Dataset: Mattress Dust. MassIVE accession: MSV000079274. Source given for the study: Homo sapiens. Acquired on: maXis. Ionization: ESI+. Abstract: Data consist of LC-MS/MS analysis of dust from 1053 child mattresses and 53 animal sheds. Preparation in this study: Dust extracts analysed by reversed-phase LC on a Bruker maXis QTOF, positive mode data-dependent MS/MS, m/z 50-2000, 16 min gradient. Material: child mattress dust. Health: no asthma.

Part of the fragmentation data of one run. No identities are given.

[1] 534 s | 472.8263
ms2 <- data.frame(m_z = c(102.0673, 133.0850, 144.0757, 166.0885, 177.1107, 178.1151, 188.0978, 196.0810, 277.0905, 289.1603, 331.1715, 333.1832, 375.1971, 377.2149, 413.2842, 419.2201, 437.2328, 450.2730, 463.2512),
  rel_int = c(21, 87, 52, 25, 100, 21, 27, 19, 20, 52, 20, 52, 26, 40, 22, 27, 32, 22, 26))

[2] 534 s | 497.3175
ms2 <- data.frame(m_z = c(133.0854, 144.0769, 166.0898, 177.1118, 289.1570, 333.1882, 375.1936, 419.2083, 481.2635, 494.8064, 495.2998, 497.3173),
  rel_int = c(6, 10, 4, 7, 4, 4, 4, 3, 3, 5, 4, 100))

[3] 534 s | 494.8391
ms2 <- data.frame(m_z = c(133.0846, 144.0777, 177.1113, 183.2059, 221.1329, 289.1627, 333.1836, 377.2086, 427.2048, 481.2473),
  rel_int = c(84, 60, 100, 45, 82, 61, 73, 52, 43, 39))

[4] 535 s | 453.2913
ms2 <- data.frame(m_z = c(133.0852, 144.0754, 166.0871, 177.1110, 289.1626, 333.1783, 375.1969, 377.2163, 419.2245, 437.2288, 450.2850, 450.7836, 451.2956, 453.2889),
  rel_int = c(8, 4, 3, 6, 4, 6, 2, 3, 3, 2, 3, 5, 3, 100))

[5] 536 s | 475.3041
ms2 <- data.frame(m_z = c(133.0853, 134.0904, 144.0747, 166.0848, 177.1096, 289.1554, 333.1816, 375.2022, 377.2089, 419.2357, 421.2288, 437.2310, 472.3012, 472.7998, 473.3441, 475.3035),
  rel_int = c(5, 4, 8, 5, 4, 4, 8, 4, 4, 4, 4, 3, 10, 8, 5, 100))

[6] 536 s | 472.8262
ms2 <- data.frame(m_z = c(133.0847, 144.0759, 166.0867, 177.1095, 188.0988, 221.1358, 233.0619, 333.1864, 377.2171, 437.2274),
  rel_int = c(50, 37, 29, 100, 38, 22, 36, 47, 66, 25))

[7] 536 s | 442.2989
ms2 <- data.frame(m_z = c(133.0864, 177.1106, 289.1593, 333.1800, 375.1988),
  rel_int = c(89, 100, 43, 95, 61))

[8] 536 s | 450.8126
ms2 <- data.frame(m_z = c(133.0844, 144.0762, 145.0153, 166.0866, 177.1122, 189.0397, 221.1348, 233.0647, 289.1585, 333.1854, 377.2141, 428.2678, 437.2301),
  rel_int = c(53, 100, 36, 36, 93, 43, 41, 36, 58, 80, 53, 67, 40))

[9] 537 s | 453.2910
ms2 <- data.frame(m_z = c(133.0851, 144.0777, 177.1108, 289.1636, 437.2363, 450.2878, 453.2898),
  rel_int = c(7, 6, 7, 8, 5, 6, 100))

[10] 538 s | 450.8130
ms2 <- data.frame(m_z = c(133.0830, 177.1073, 188.0950, 233.0684, 333.1902),
  rel_int = c(100, 81, 76, 67, 79))

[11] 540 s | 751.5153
ms2 <- data.frame(m_z = c(133.0838, 748.5515, 751.5148),
  rel_int = c(2, 1, 100))

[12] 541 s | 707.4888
ms2 <- data.frame(m_z = c(707.1290, 707.4887),
  rel_int = c(1, 100))
